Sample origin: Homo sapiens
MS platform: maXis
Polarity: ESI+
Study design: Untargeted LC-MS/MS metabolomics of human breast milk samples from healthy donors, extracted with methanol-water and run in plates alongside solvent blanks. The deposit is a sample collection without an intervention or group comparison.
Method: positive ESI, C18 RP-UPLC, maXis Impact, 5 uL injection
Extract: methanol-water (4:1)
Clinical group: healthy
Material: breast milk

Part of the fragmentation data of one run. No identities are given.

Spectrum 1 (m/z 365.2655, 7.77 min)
idx                   m/z                   relative abundance %
=================================================================
1                     335.1904              100.0
2                     317.1785              93.7
3                     365.2649              71.0
4                     305.0869              67.4
5                     299.1314              55.3
6                     309.2831              52.4
7                     319.1514              44.7
8                     280.1463              38.1
9                     332.1440              38.1
10                    336.1689              37.7
11                    105.0367              37.3
12                    98.9751               36.2
13                    174.9842              35.5
14                    222.0953              34.1
15                    245.0579              34.1
16                    119.0136              33.7
17                    247.0203              33.7
18                    164.9988              32.6
19                    337.1942              30.4
20                    343.1715              29.7
21                    166.9998              28.6
22                    267.0367              27.8

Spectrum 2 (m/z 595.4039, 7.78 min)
idx                   m/z                   relative abundance %
=================================================================
1                     335.1886              100.0
2                     317.1782              65.9
3                     336.1927              17.6
4                     318.1826              9.2

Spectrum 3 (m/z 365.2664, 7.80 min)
idx                   m/z                   relative abundance %
=================================================================
1                     251.0484              100.0
2                     347.0929              64.5
3                     146.9946              62.2
4                     189.0139              62.2
5                     318.1850              57.5
6                     317.1920              55.2
7                     365.2666              55.2
8                     185.0411              48.9
9                     299.1256              40.0
10                    143.0334              36.8
11                    335.1885              36.5
12                    109.1006              35.9
13                    148.9607              34.3
14                    337.1640              34.3
15                    205.1212              33.7
16                    172.0990              33.3
17                    210.9834              32.7
18                    257.0771              32.1
19                    192.0063              30.8
20                    224.0666              29.9
21                    224.1006              28.6
22                    174.1000              27.9

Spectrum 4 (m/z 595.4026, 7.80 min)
idx                   m/z                   relative abundance %
=================================================================
1                     335.1901              100.0
2                     317.1796              77.6
3                     336.1918              23.4
4                     318.1825              12.9
5                     353.1914              4.4

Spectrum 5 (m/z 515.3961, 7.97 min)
idx                   m/z                   relative abundance %
=================================================================
1                     350.2575              100.0
2                     331.2151              95.8
3                     231.1426              67.1
4                     387.2429              64.2
5                     223.0489              58.7
6                     313.2063              40.4
7                     295.1946              29.3
8                     350.7572              28.1
9                     405.2521              27.4
10                    131.0004              25.0
11                    167.0247              24.7
12                    313.2794              21.6
13                    240.1456              19.0
14                    332.2268              18.9
15                    349.2263              16.7
16                    388.2472              16.7
17                    149.0114              15.3
18                    351.2580              13.7
19                    224.0541              13.7
20                    205.0381              13.5
21                    112.0271              9.5
22                    314.2117              8.9

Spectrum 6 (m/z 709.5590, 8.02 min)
idx                   m/z                   relative abundance %
=================================================================
1                     353.2660              100.0
2                     379.2812              73.1
3                     354.2686              19.7
4                     380.2842              15.3

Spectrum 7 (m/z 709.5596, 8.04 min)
idx                   m/z                   relative abundance %
=================================================================
1                     353.2658              100.0
2                     379.2818              89.3
3                     354.2694              21.8
4                     380.2844              18.0

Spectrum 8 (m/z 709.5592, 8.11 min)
idx                   m/z                   relative abundance %
=================================================================
1                     379.2820              100.0
2                     353.2657              40.0
3                     380.2862              18.3
4                     354.2693              7.5

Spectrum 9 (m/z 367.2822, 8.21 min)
idx                   m/z                   relative abundance %
=================================================================
1                     365.1065              100.0
2                     189.0106              22.7
3                     157.0143              13.6
4                     347.0989              13.4
5                     156.9815              12.0
6                     185.0077              11.9
7                     159.0081              11.2
8                     184.0822              10.1
9                     309.2724              8.5
10                    199.0250              8.4
11                    203.0237              8.2
12                    145.1270              7.9
13                    207.0599              7.9
14                    172.0007              7.7
15                    264.2763              7.7
16                    183.0983              7.4
17                    172.9894              7.2
18                    161.9829              7.1
19                    187.0256              7.0
20                    158.9739              6.9
21                    144.0032              6.7
22                    174.9884              6.5

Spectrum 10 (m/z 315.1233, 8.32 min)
idx                   m/z                   relative abundance %
=================================================================
1                     149.0604              100.0
2                     105.0332              15.3
3                     93.0828               10.1
4                     150.0621              8.9
5                     259.1543              8.6
6                     217.1155              7.1
7                     225.0003              6.8
8                     283.1279              6.2
9                     300.9057              6.2
10                    293.1393              5.5
11                    195.1748              5.4

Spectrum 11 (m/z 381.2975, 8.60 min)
idx                   m/z                   relative abundance %
=================================================================
1                     189.0057              100.0
2                     174.9888              79.6
3                     185.0107              77.5
4                     381.2980              66.0
5                     170.9948              53.0
6                     191.0025              46.4
7                     131.0023              39.8
8                     199.0249              37.4
9                     153.0211              36.4
10                    181.0541              33.6
11                    157.0149              32.3
12                    149.0110              31.4
13                    203.0216              28.7
14                    187.0033              28.4
15                    176.9861              26.3
16                    156.9795              24.9
17                    167.0126              22.5
18                    213.0429              22.1
19                    195.0640              20.9
20                    175.0279              19.8
21                    116.9846              19.7
22                    140.9900              19.0

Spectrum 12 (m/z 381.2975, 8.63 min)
idx                   m/z                   relative abundance %
=================================================================
1                     189.0045              100.0
2                     381.2971              77.9
3                     174.9881              71.9
4                     185.0113              60.0
5                     203.0213              50.2
6                     131.0003              46.8
7                     191.0045              40.1
8                     176.9854              39.8
9                     170.9940              37.6
10                    167.0385              35.4
11                    199.0239              29.3
12                    157.0165              27.4
13                    153.0209              25.3
14                    149.0104              22.3
15                    195.0688              22.2
16                    140.9845              20.2
17                    171.0312              19.4
18                    155.0133              18.6
19                    158.9970              17.2
20                    172.9917              15.5
21                    139.0074              15.2
22                    181.0506              14.5

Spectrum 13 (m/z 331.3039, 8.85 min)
idx                   m/z                   relative abundance %
=================================================================
1                     149.0610              100.0
2                     105.0346              44.5
3                     150.0659              7.7
4                     179.0322              7.6
5                     329.2226              5.9
6                     289.2259              4.9
7                     288.1859              4.5
8                     329.1821              4.5
9                     148.0746              4.5
10                    107.0365              4.4
11                    174.9921              4.0

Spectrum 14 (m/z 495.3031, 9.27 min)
idx                   m/z                   relative abundance %
=================================================================
1                     495.3018              100.0
2                     333.7140              3.7
3                     493.2187              3.3
4                     173.9914              3.1
5                     335.9080              2.6
6                     479.2989              2.5
7                     363.1890              2.5
8                     82.0758               2.4
9                     201.1130              2.4
10                    251.0517              2.2
11                    363.2998              2.1
12                    201.0229              2.0

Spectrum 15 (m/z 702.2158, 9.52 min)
idx                   m/z                   relative abundance %
=================================================================
1                     355.0706              100.0
2                     184.0739              89.8
3                     359.0289              58.7
4                     299.0623              56.2
5                     223.0637              54.5
6                     285.0100              40.6
7                     337.2733              31.8
8                     339.2875              27.1
9                     225.0427              25.5
10                    371.1013              22.2
11                    356.0699              21.4
12                    300.0626              20.8
13                    429.0919              19.2
14                    341.0187              18.8
15                    360.0324              17.9
16                    373.0829              16.7
17                    364.2609              15.6
18                    430.0883              15.2
19                    361.0285              14.6
20                    301.0586              14.3
21                    224.0658              14.0
22                    167.0540              13.7

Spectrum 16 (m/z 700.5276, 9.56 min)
idx                   m/z                   relative abundance %
=================================================================
1                     337.2741              100.0
2                     355.0704              99.0
3                     299.0627              65.7
4                     184.0752              61.7
5                     359.0275              58.5
6                     225.0423              37.2
7                     285.0097              36.3
8                     356.0702              30.9
9                     223.0630              27.0
10                    339.2888              25.4
11                    371.1041              22.1
12                    167.0564              19.7
13                    429.0912              19.5
14                    338.2773              19.5
15                    281.0522              17.3
16                    279.2684              16.7
17                    364.2631              16.3
18                    341.0205              14.3
19                    300.0641              14.0
20                    185.0747              13.5
21                    430.0940              12.0
22                    698.4503              11.3

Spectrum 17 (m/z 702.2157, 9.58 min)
idx                   m/z                   relative abundance %
=================================================================
1                     355.0704              100.0
2                     337.2737              95.0
3                     184.0738              91.5
4                     299.0618              48.5
5                     359.0325              39.5
6                     339.2902              37.4
7                     223.0650              36.6
8                     225.0445              31.8
9                     356.0721              31.5
10                    364.2602              22.6
11                    338.2764              20.3
12                    285.0087              20.2
13                    429.0904              19.5
14                    266.9967              16.9
15                    281.0498              16.9
16                    300.0645              16.1
17                    371.1009              15.8
18                    303.0187              15.8
19                    357.0724              15.7
20                    279.2690              13.9
21                    340.2903              12.8
22                    266.2852              12.2

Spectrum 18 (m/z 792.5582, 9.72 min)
idx                   m/z                   relative abundance %
=================================================================
1                     184.0729              100.0
2                     651.5356              50.0
3                     185.0759              34.2
4                     604.5327              31.7
5                     652.5443              30.8
6                     605.5557              21.4
7                     653.5515              18.7
8                     603.5302              11.6
9                     789.6065              10.7
10                    186.0797              9.3
11                    309.2358              9.0
12                    387.2820              8.5
13                    367.2677              8.0
14                    175.1457              6.6
15                    606.5679              6.3
16                    647.4950              6.0
17                    341.3082              5.8
18                    385.2713              5.4
19                    201.1624              5.3
20                    131.0888              5.1
21                    85.1025               5.1
22                    149.0947              4.9

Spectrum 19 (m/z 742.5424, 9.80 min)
idx                   m/z                   relative abundance %
=================================================================
1                     603.5335              100.0
2                     605.5481              47.5
3                     601.5178              35.8
4                     604.5389              21.6
5                     184.0732              16.6
6                     602.5204              14.4
7                     306.2755              11.0
8                     308.2988              5.5
9                     263.2375              4.4

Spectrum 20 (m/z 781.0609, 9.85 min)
idx                   m/z                   relative abundance %
=================================================================
1                     184.0725              100.0
2                     117.0895              17.1
3                     475.2903              16.4
4                     533.3401              14.9
5                     233.1759              14.7
6                     87.0490               13.3
7                     591.3715              13.1
8                     157.1217              12.7
9                     765.5117              10.9
10                    389.3187              8.9
11                    291.2140              8.3
12                    337.2245              8.2
13                    649.4011              7.7
14                    231.1650              7.5
15                    359.2115              7.4
16                    707.4446              7.4
17                    235.1612              7.0
18                    215.1580              6.9
19                    312.3365              6.8
20                    357.0693              6.7
21                    149.0558              6.6
22                    97.0717               6.6

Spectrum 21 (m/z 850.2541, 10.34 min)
idx                   m/z                   relative abundance %
=================================================================
1                     355.0719              100.0
2                     299.0633              62.4
3                     359.0319              56.4
4                     371.0998              51.6
5                     356.0708              47.0
6                     429.0899              28.8
7                     373.0843              27.0
8                     223.0638              26.9
9                     285.0107              22.2
10                    357.0653              18.1
11                    360.0288              14.6
12                    445.1196              14.3
13                    297.0815              14.2
14                    300.0681              13.5
15                    372.1029              12.8
16                    374.0809              12.1
17                    281.0504              11.6
18                    301.0593              10.6
19                    167.0569              9.8
20                    303.0268              9.8
21                    286.0094              8.5
22                    224.0691              8.1

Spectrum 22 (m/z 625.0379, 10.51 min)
idx                   m/z                   relative abundance %
=================================================================
1                     622.0305              100.0
2                     623.0323              36.6
3                     540.0071              15.0
4                     477.9889              5.0
5                     541.0118              4.7
6                     558.0179              4.1

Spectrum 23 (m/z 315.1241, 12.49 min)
idx                   m/z                   relative abundance %
=================================================================
1                     149.0595              100.0
2                     105.0349              61.4
3                     150.0644              37.3
4                     291.1200              10.6
5                     271.0965              9.5
6                     275.1506              8.5
7                     253.0935              8.4
8                     272.8604              8.1
9                     168.9833              7.7
10                    270.0833              7.3
11                    84.9630               7.3
12                    106.0482              7.0
13                    228.8568              7.0
14                    288.8746              6.7
15                    257.1397              6.7
16                    263.8551              6.6
17                    254.8963              6.4
18                    77.0366               6.1
19                    218.8684              6.0
20                    95.0542               5.9
21                    182.9760              5.9
22                    298.8390              5.8
